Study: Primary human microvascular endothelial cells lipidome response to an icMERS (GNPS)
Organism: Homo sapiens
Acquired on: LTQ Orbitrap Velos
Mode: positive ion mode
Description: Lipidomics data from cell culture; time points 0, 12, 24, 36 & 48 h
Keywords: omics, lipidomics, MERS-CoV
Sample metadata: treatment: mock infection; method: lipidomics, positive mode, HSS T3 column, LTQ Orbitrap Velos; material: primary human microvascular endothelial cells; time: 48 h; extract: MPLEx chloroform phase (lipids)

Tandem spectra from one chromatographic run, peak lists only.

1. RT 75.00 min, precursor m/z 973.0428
peak_mz: 323.3021; intensity: 9
peak_mz: 631.2621; intensity: 6
peak_mz: 650.8465; intensity: 8
peak_mz: 664.7747; intensity: 37
peak_mz: 673.7923; intensity: 5
peak_mz: 675.6686; intensity: 7
peak_mz: 844.2947; intensity: 5
peak_mz: 860.1111; intensity: 5
peak_mz: 899.1106; intensity: 6
peak_mz: 900.2114; intensity: 5
peak_mz: 912.9709; intensity: 5
peak_mz: 917.1372; intensity: 5
peak_mz: 920.2909; intensity: 7
peak_mz: 927.0281; intensity: 5
peak_mz: 937.0914; intensity: 4
peak_mz: 938.2128; intensity: 48
peak_mz: 955.0706; intensity: 100
peak_mz: 956.0854; intensity: 60

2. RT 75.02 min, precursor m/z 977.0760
peak_mz: 677.6292; intensity: 5
peak_mz: 703.7448; intensity: 2
peak_mz: 705.8090; intensity: 3
peak_mz: 850.9127; intensity: 3
peak_mz: 921.8876; intensity: 28
peak_mz: 928.2056; intensity: 3
peak_mz: 940.5864; intensity: 4
peak_mz: 941.4290; intensity: 12
peak_mz: 942.2208; intensity: 4
peak_mz: 959.1622; intensity: 100
peak_mz: 960.2451; intensity: 9

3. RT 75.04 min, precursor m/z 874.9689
peak_mz: 522.6871; intensity: 5
peak_mz: 562.7458; intensity: 6
peak_mz: 575.6542; intensity: 9
peak_mz: 577.7260; intensity: 5
peak_mz: 578.7565; intensity: 6
peak_mz: 579.8039; intensity: 4
peak_mz: 590.8604; intensity: 8
peak_mz: 591.8073; intensity: 3
peak_mz: 601.6727; intensity: 5
peak_mz: 603.5808; intensity: 6
peak_mz: 618.8722; intensity: 5
peak_mz: 619.8965; intensity: 5
peak_mz: 689.8607; intensity: 3
peak_mz: 839.1478; intensity: 3
peak_mz: 840.1436; intensity: 7
peak_mz: 856.3608; intensity: 9
peak_mz: 857.2731; intensity: 60
peak_mz: 858.0599; intensity: 100

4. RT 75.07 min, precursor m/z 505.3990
peak_mz: 151.1794; intensity: 11
peak_mz: 165.1759; intensity: 9
peak_mz: 179.1443; intensity: 12
peak_mz: 193.1971; intensity: 7
peak_mz: 211.1245; intensity: 6
peak_mz: 235.2712; intensity: 8
peak_mz: 277.2696; intensity: 7
peak_mz: 331.3002; intensity: 8
peak_mz: 389.4359; intensity: 8
peak_mz: 393.3020; intensity: 13
peak_mz: 445.4166; intensity: 9
peak_mz: 447.4055; intensity: 9
peak_mz: 452.2725; intensity: 7
peak_mz: 469.5155; intensity: 13
peak_mz: 486.7434; intensity: 13
peak_mz: 487.5290; intensity: 100
peak_mz: 488.3158; intensity: 26
peak_mz: 497.3374; intensity: 20

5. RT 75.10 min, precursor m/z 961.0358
peak_mz: 661.7956; intensity: 2
peak_mz: 900.1325; intensity: 2
peak_mz: 908.1506; intensity: 15
peak_mz: 926.0826; intensity: 100
peak_mz: 942.5919; intensity: 3
peak_mz: 944.0144; intensity: 79
peak_mz: 945.0566; intensity: 3

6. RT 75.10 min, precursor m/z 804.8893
peak_mz: 244.2637; intensity: 1
peak_mz: 272.2952; intensity: 3
peak_mz: 282.3159; intensity: 4
peak_mz: 296.3316; intensity: 10
peak_mz: 297.3351; intensity: 1
peak_mz: 300.3264; intensity: 42
peak_mz: 301.3297; intensity: 5
peak_mz: 328.3576; intensity: 2
peak_mz: 356.3891; intensity: 1
peak_mz: 786.8797; intensity: 4
peak_mz: 787.8834; intensity: 2
peak_mz: 804.8901; intensity: 100

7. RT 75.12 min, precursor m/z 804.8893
peak_mz: 272.3356; intensity: 7
peak_mz: 300.3401; intensity: 100
peak_mz: 301.3292; intensity: 15
peak_mz: 328.3684; intensity: 7
peak_mz: 356.4224; intensity: 5
peak_mz: 787.0209; intensity: 53
peak_mz: 787.9609; intensity: 39

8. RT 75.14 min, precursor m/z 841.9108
peak_mz: 477.5786; intensity: 10
peak_mz: 491.5766; intensity: 8
peak_mz: 533.6879; intensity: 9
peak_mz: 547.6576; intensity: 9
peak_mz: 575.6930; intensity: 8
peak_mz: 589.7638; intensity: 13
peak_mz: 603.7545; intensity: 10
peak_mz: 617.7853; intensity: 11
peak_mz: 645.8107; intensity: 12
peak_mz: 659.7469; intensity: 11
peak_mz: 673.7136; intensity: 15
peak_mz: 687.8577; intensity: 14
peak_mz: 701.8405; intensity: 10
peak_mz: 715.9193; intensity: 9
peak_mz: 729.9030; intensity: 7
peak_mz: 758.0020; intensity: 9
peak_mz: 785.8904; intensity: 10
peak_mz: 824.0980; intensity: 100

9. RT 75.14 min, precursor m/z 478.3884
peak_mz: 102.1276; intensity: 28
peak_mz: 103.1307; intensity: 7
peak_mz: 123.1160; intensity: 3
peak_mz: 167.9937; intensity: 26
peak_mz: 179.8242; intensity: 2
peak_mz: 263.9012; intensity: 18
peak_mz: 302.9062; intensity: 3
peak_mz: 304.9037; intensity: 27
peak_mz: 320.9200; intensity: 4
peak_mz: 322.9146; intensity: 27
peak_mz: 360.8394; intensity: 52
peak_mz: 378.1987; intensity: 3
peak_mz: 418.8569; intensity: 4
peak_mz: 419.8533; intensity: 100
peak_mz: 460.2331; intensity: 4

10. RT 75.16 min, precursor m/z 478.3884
peak_mz: 168.0550; intensity: 8
peak_mz: 169.0269; intensity: 5
peak_mz: 279.2022; intensity: 5
peak_mz: 325.2910; intensity: 5
peak_mz: 341.2639; intensity: 5
peak_mz: 388.3688; intensity: 5
peak_mz: 418.8995; intensity: 15
peak_mz: 419.7950; intensity: 13
peak_mz: 421.3411; intensity: 5
peak_mz: 442.2690; intensity: 6
peak_mz: 443.3242; intensity: 5
peak_mz: 446.3556; intensity: 4
peak_mz: 451.5212; intensity: 4
peak_mz: 460.4442; intensity: 100
peak_mz: 461.2038; intensity: 53
peak_mz: 462.1517; intensity: 9
peak_mz: 468.4547; intensity: 6
peak_mz: 470.3165; intensity: 8

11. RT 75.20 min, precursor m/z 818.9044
peak_mz: 300.2991; intensity: 2
peak_mz: 547.4478; intensity: 3
peak_mz: 562.7032; intensity: 2
peak_mz: 580.8125; intensity: 3
peak_mz: 773.1169; intensity: 2
peak_mz: 800.4045; intensity: 2
peak_mz: 801.2322; intensity: 24
peak_mz: 802.0114; intensity: 100

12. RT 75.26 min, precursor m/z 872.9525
peak_mz: 575.6718; intensity: 4
peak_mz: 599.6674; intensity: 2
peak_mz: 687.7905; intensity: 6
peak_mz: 774.9681; intensity: 8
peak_mz: 788.8815; intensity: 3
peak_mz: 836.9705; intensity: 3
peak_mz: 838.0561; intensity: 18
peak_mz: 855.0090; intensity: 37
peak_mz: 856.0146; intensity: 100

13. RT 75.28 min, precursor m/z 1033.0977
peak_mz: 731.6890; intensity: 77
peak_mz: 733.8271; intensity: 30
peak_mz: 759.7554; intensity: 25
peak_mz: 761.9170; intensity: 31
peak_mz: 773.8906; intensity: 24
peak_mz: 945.1173; intensity: 21
peak_mz: 950.2224; intensity: 21
peak_mz: 962.1608; intensity: 29
peak_mz: 964.1228; intensity: 24
peak_mz: 968.1951; intensity: 81
peak_mz: 970.1516; intensity: 24
peak_mz: 980.0626; intensity: 25
peak_mz: 982.3084; intensity: 23
peak_mz: 984.0146; intensity: 42
peak_mz: 998.1720; intensity: 37
peak_mz: 999.7635; intensity: 71
peak_mz: 1015.1331; intensity: 100
peak_mz: 1015.9962; intensity: 58

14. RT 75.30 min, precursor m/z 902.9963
peak_mz: 197.0518; intensity: 3
peak_mz: 211.2378; intensity: 2
peak_mz: 225.1425; intensity: 3
peak_mz: 239.2362; intensity: 2
peak_mz: 281.2546; intensity: 2
peak_mz: 370.3783; intensity: 4
peak_mz: 594.7797; intensity: 3
peak_mz: 603.5803; intensity: 18
peak_mz: 867.7667; intensity: 4
peak_mz: 884.0082; intensity: 8
peak_mz: 885.1747; intensity: 41
peak_mz: 886.0016; intensity: 100

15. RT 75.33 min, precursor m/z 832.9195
peak_mz: 184.1075; intensity: 5
peak_mz: 356.4108; intensity: 9
peak_mz: 552.6745; intensity: 2
peak_mz: 561.5813; intensity: 2
peak_mz: 580.4291; intensity: 2
peak_mz: 797.9840; intensity: 4
peak_mz: 799.0549; intensity: 2
peak_mz: 815.0838; intensity: 34
peak_mz: 815.9914; intensity: 100

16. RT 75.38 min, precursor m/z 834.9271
peak_mz: 356.3988; intensity: 17
peak_mz: 474.4704; intensity: 7
peak_mz: 535.6258; intensity: 11
peak_mz: 537.5337; intensity: 7
peak_mz: 549.2580; intensity: 12
peak_mz: 561.7346; intensity: 6
peak_mz: 563.6065; intensity: 21
peak_mz: 575.6370; intensity: 5
peak_mz: 577.6823; intensity: 5
peak_mz: 636.8253; intensity: 12
peak_mz: 638.7466; intensity: 14
peak_mz: 646.8931; intensity: 5
peak_mz: 680.8506; intensity: 100
peak_mz: 744.9785; intensity: 11
peak_mz: 748.8702; intensity: 6
peak_mz: 788.9993; intensity: 11
peak_mz: 817.1161; intensity: 41
peak_mz: 818.0266; intensity: 88

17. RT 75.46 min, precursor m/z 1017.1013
peak_mz: 217.1771; intensity: 6
peak_mz: 357.3817; intensity: 4
peak_mz: 495.8044; intensity: 6
peak_mz: 605.4500; intensity: 4
peak_mz: 620.6975; intensity: 4
peak_mz: 689.7396; intensity: 6
peak_mz: 745.6794; intensity: 10
peak_mz: 941.1897; intensity: 12
peak_mz: 947.1019; intensity: 5
peak_mz: 961.1291; intensity: 4
peak_mz: 962.1301; intensity: 10
peak_mz: 964.2244; intensity: 28
peak_mz: 975.1157; intensity: 4
peak_mz: 981.5285; intensity: 15
peak_mz: 982.2093; intensity: 100
peak_mz: 999.2069; intensity: 80
peak_mz: 1000.1154; intensity: 90
peak_mz: 1000.7976; intensity: 5

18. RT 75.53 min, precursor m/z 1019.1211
peak_mz: 551.6605; intensity: 3
peak_mz: 577.5590; intensity: 3
peak_mz: 605.6923; intensity: 16
peak_mz: 633.7745; intensity: 6
peak_mz: 663.7440; intensity: 3
peak_mz: 689.7202; intensity: 7
peak_mz: 691.8532; intensity: 6
peak_mz: 717.8140; intensity: 12
peak_mz: 719.8218; intensity: 21
peak_mz: 745.7995; intensity: 21
peak_mz: 747.9233; intensity: 6
peak_mz: 759.8375; intensity: 4
peak_mz: 773.8468; intensity: 6
peak_mz: 964.0123; intensity: 14
peak_mz: 983.3201; intensity: 11
peak_mz: 984.2915; intensity: 9
peak_mz: 1001.1952; intensity: 100
peak_mz: 1002.2090; intensity: 8

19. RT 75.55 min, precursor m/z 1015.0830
peak_mz: 507.5153; intensity: 6
peak_mz: 659.5894; intensity: 7
peak_mz: 687.8208; intensity: 20
peak_mz: 715.5139; intensity: 10
peak_mz: 843.1781; intensity: 6
peak_mz: 861.1058; intensity: 6
peak_mz: 901.9712; intensity: 8
peak_mz: 942.1970; intensity: 5
peak_mz: 943.2740; intensity: 6
peak_mz: 955.2336; intensity: 9
peak_mz: 957.2892; intensity: 6
peak_mz: 959.2975; intensity: 11
peak_mz: 962.2704; intensity: 13
peak_mz: 979.6080; intensity: 14
peak_mz: 980.2662; intensity: 57
peak_mz: 981.2945; intensity: 12
peak_mz: 997.2144; intensity: 100
peak_mz: 998.1127; intensity: 83

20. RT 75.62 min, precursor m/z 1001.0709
peak_mz: 927.0888; intensity: 7
peak_mz: 948.1116; intensity: 12
peak_mz: 966.1630; intensity: 100
peak_mz: 983.1324; intensity: 16
peak_mz: 984.2072; intensity: 31

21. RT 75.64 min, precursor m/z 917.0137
peak_mz: 323.2525; intensity: 4
peak_mz: 356.4383; intensity: 3
peak_mz: 594.8032; intensity: 2
peak_mz: 818.2657; intensity: 2
peak_mz: 819.1086; intensity: 2
peak_mz: 857.1094; intensity: 2
peak_mz: 881.2587; intensity: 5
peak_mz: 882.1146; intensity: 10
peak_mz: 898.0858; intensity: 3
peak_mz: 899.1826; intensity: 35
peak_mz: 900.0385; intensity: 100

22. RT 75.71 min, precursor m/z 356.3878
peak_mz: 300.3756; intensity: 6
peak_mz: 338.4190; intensity: 100
peak_mz: 339.3680; intensity: 17
peak_mz: 356.3908; intensity: 93

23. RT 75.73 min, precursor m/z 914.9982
peak_mz: 578.7322; intensity: 4
peak_mz: 662.6589; intensity: 2
peak_mz: 788.9821; intensity: 3
peak_mz: 816.9438; intensity: 10
peak_mz: 831.0545; intensity: 3
peak_mz: 857.0419; intensity: 3
peak_mz: 857.9875; intensity: 2
peak_mz: 859.0521; intensity: 2
peak_mz: 869.1317; intensity: 3
peak_mz: 871.0266; intensity: 2
peak_mz: 873.0139; intensity: 2
peak_mz: 879.9360; intensity: 23
peak_mz: 881.1169; intensity: 4
peak_mz: 885.0331; intensity: 3
peak_mz: 897.0648; intensity: 40
peak_mz: 898.0490; intensity: 100

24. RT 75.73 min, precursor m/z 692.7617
peak_mz: 272.2952; intensity: 1
peak_mz: 282.3158; intensity: 13
peak_mz: 286.3107; intensity: 1
peak_mz: 300.3264; intensity: 1
peak_mz: 338.3791; intensity: 1
peak_mz: 352.3943; intensity: 6
peak_mz: 353.3972; intensity: 1
peak_mz: 356.3890; intensity: 1
peak_mz: 380.4255; intensity: 5
peak_mz: 381.4292; intensity: 1
peak_mz: 384.4213; intensity: 1
peak_mz: 520.5812; intensity: 1
peak_mz: 538.5920; intensity: 1
peak_mz: 562.6277; intensity: 1
peak_mz: 604.6765; intensity: 1
peak_mz: 674.7542; intensity: 5
peak_mz: 675.7578; intensity: 2
peak_mz: 692.7648; intensity: 100

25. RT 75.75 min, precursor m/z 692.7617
peak_mz: 244.2735; intensity: 5
peak_mz: 272.3084; intensity: 10
peak_mz: 282.3242; intensity: 47
peak_mz: 300.3300; intensity: 12
peak_mz: 352.4261; intensity: 22
peak_mz: 356.3724; intensity: 5
peak_mz: 380.4348; intensity: 21
peak_mz: 454.4922; intensity: 10
peak_mz: 496.5851; intensity: 6
peak_mz: 520.6245; intensity: 10
peak_mz: 538.6149; intensity: 18
peak_mz: 562.7599; intensity: 8
peak_mz: 604.7614; intensity: 19
peak_mz: 674.8445; intensity: 100
peak_mz: 675.8368; intensity: 79

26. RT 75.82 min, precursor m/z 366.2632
peak_mz: 115.0949; intensity: 3
peak_mz: 187.0514; intensity: 3
peak_mz: 197.2207; intensity: 5
peak_mz: 257.2206; intensity: 3
peak_mz: 267.1800; intensity: 8
peak_mz: 279.1577; intensity: 5
peak_mz: 282.3459; intensity: 5
peak_mz: 290.2102; intensity: 3
peak_mz: 292.3109; intensity: 3
peak_mz: 308.9204; intensity: 100
peak_mz: 310.0530; intensity: 6
peak_mz: 311.2546; intensity: 3
peak_mz: 321.3006; intensity: 11
peak_mz: 323.0900; intensity: 5
peak_mz: 334.2384; intensity: 4
peak_mz: 340.1303; intensity: 37
peak_mz: 348.1805; intensity: 41
peak_mz: 349.2653; intensity: 22

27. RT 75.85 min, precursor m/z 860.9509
peak_mz: 842.9941; intensity: 15
peak_mz: 843.9696; intensity: 100

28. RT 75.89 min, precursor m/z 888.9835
peak_mz: 356.4035; intensity: 6
peak_mz: 589.7459; intensity: 4
peak_mz: 603.7196; intensity: 3
peak_mz: 604.9223; intensity: 2
peak_mz: 605.8118; intensity: 4
peak_mz: 618.8453; intensity: 3
peak_mz: 650.8945; intensity: 3
peak_mz: 734.9272; intensity: 3
peak_mz: 745.3583; intensity: 2
peak_mz: 831.3511; intensity: 3
peak_mz: 843.0133; intensity: 4
peak_mz: 853.1629; intensity: 2
peak_mz: 855.0497; intensity: 5
peak_mz: 857.1503; intensity: 2
peak_mz: 871.1052; intensity: 43
peak_mz: 872.0303; intensity: 100

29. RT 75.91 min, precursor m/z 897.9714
peak_mz: 505.6623; intensity: 11
peak_mz: 519.5540; intensity: 10
peak_mz: 617.7700; intensity: 10
peak_mz: 659.7967; intensity: 13
peak_mz: 673.8104; intensity: 15
peak_mz: 687.8436; intensity: 10
peak_mz: 715.9133; intensity: 12
peak_mz: 729.8502; intensity: 11
peak_mz: 743.8540; intensity: 14
peak_mz: 757.9772; intensity: 12
peak_mz: 771.9550; intensity: 11
peak_mz: 785.9552; intensity: 15
peak_mz: 800.0557; intensity: 16
peak_mz: 813.9691; intensity: 12
peak_mz: 827.9840; intensity: 11
peak_mz: 841.9913; intensity: 10
peak_mz: 880.0632; intensity: 100
peak_mz: 880.8616; intensity: 12

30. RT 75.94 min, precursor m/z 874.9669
peak_mz: 552.6411; intensity: 2
peak_mz: 562.8019; intensity: 7
peak_mz: 563.7302; intensity: 4
peak_mz: 575.5574; intensity: 8
peak_mz: 577.5078; intensity: 4
peak_mz: 590.7605; intensity: 4
peak_mz: 591.7503; intensity: 3
peak_mz: 601.6201; intensity: 6
peak_mz: 603.4520; intensity: 3
peak_mz: 618.7961; intensity: 6
peak_mz: 689.7906; intensity: 3
peak_mz: 815.0958; intensity: 2
peak_mz: 828.9554; intensity: 5
peak_mz: 839.9744; intensity: 3
peak_mz: 840.9700; intensity: 3
peak_mz: 857.0282; intensity: 45
peak_mz: 857.9808; intensity: 100
